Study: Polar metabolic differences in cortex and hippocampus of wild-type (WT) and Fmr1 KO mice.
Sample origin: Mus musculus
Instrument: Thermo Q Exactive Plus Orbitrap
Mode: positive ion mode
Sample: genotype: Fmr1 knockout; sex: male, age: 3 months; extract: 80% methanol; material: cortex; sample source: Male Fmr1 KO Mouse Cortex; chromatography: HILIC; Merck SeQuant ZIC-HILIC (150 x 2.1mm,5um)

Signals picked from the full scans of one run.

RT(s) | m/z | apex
7 | 149.074 | 1.7e5
7 | 160.103 | 3.1e4
9 | 274.097 | 1.9e5
12 | 118.083 | 5.4e4
12 | 167.093 | 2.6e4
13 | 191.085 | 1.8e5
13 | 423.130 | 1.4e5
13 | 99.092 | 1.2e5
13 | 173.115 | 6.5e4
13 | 170.154 | 2.9e4
13 | 165.139 | 2.8e4
13 | 194.137 | 2.3e4
13 | 148.087 | 2.1e4
15 | 105.111 | 1.1e5
15 | 198.055 | 8.4e4
15 | 214.180 | 2.6e4
15 | 170.060 | 2.6e4
19 | 366.210 | 2.7e4
21 | 212.105 | 4.9e4
21 | 240.170 | 3.0e4
21 | 97.040 | 2.9e4
21 | 145.097 | 2.8e4
21 | 285.200 | 2.6e4
22 | 263.081 | 3.7e4
22 | 204.138 | 2.7e4
23 | 411.094 | 2.8e5
23 | 369.083 | 2.6e5
23 | 413.092 | 1.2e5
23 | 425.128 | 1.1e5
23 | 183.095 | 1.1e5
23 | 463.198 | 7.6e4
23 | 238.026 | 7.5e4
23 | 146.060 | 5.6e4
23 | 409.151 | 5.1e4
23 | 201.138 | 5.0e4
23 | 214.159 | 4.7e4
23 | 197.165 | 4.3e4
23 | 115.123 | 4.0e4
23 | 256.169 | 3.9e4
23 | 226.216 | 2.9e4
23 | 121.101 | 2.1e4
25 | 172.112 | 4.8e5
25 | 168.069 | 3.9e5
25 | 105.954 | 3.6e5
25 | 435.167 | 3.6e5
25 | 278.038 | 3.6e5
25 | 409.271 | 3.3e5
25 | 183.186 | 3.2e5
25 | 423.130 | 2.5e5
25 | 243.185 | 2.4e5
25 | 131.064 | 1.7e5
25 | 112.051 | 1.6e5
25 | 290.074 | 1.6e5
25 | 236.027 | 1.5e5
25 | 198.128 | 1.5e5
25 | 200.143 | 1.5e5
25 | 437.164 | 1.4e5
25 | 381.120 | 1.4e5
25 | 371.081 | 1.4e5
25 | 129.048 | 1.3e5
25 | 444.404 | 1.3e5
25 | 327.073 | 1.2e5
25 | 133.076 | 1.2e5
25 | 121.966 | 1.2e5
25 | 382.041 | 1.2e5
25 | 198.079 | 1.1e5
25 | 85.076 | 1.1e5
25 | 352.182 | 1.1e5
25 | 229.170 | 1.0e5
25 | 153.139 | 9.3e4
25 | 159.075 | 9.2e4
25 | 213.138 | 9.1e4
25 | 141.139 | 8.6e4
25 | 202.122 | 8.5e4
25 | 292.072 | 8.4e4
25 | 127.123 | 8.2e4
25 | 383.117 | 6.9e4
25 | 276.096 | 6.7e4
25 | 302.128 | 6.5e4
25 | 470.420 | 6.4e4
25 | 166.072 | 5.9e4
25 | 266.284 | 5.6e4
25 | 123.964 | 5.4e4
25 | 143.064 | 5.3e4
25 | 231.149 | 5.1e4
25 | 233.078 | 4.4e4
25 | 145.979 | 4.2e4
25 | 173.156 | 3.8e4
25 | 167.118 | 3.8e4
25 | 138.103 | 3.8e4
25 | 121.029 | 3.7e4
25 | 190.012 | 3.6e4
25 | 550.628 | 3.4e4
25 | 138.066 | 3.3e4
25 | 264.195 | 3.2e4
25 | 317.115 | 3.2e4
25 | 252.048 | 3.1e4
25 | 160.076 | 2.9e4
25 | 240.232 | 2.8e4
25 | 208.133 | 2.8e4
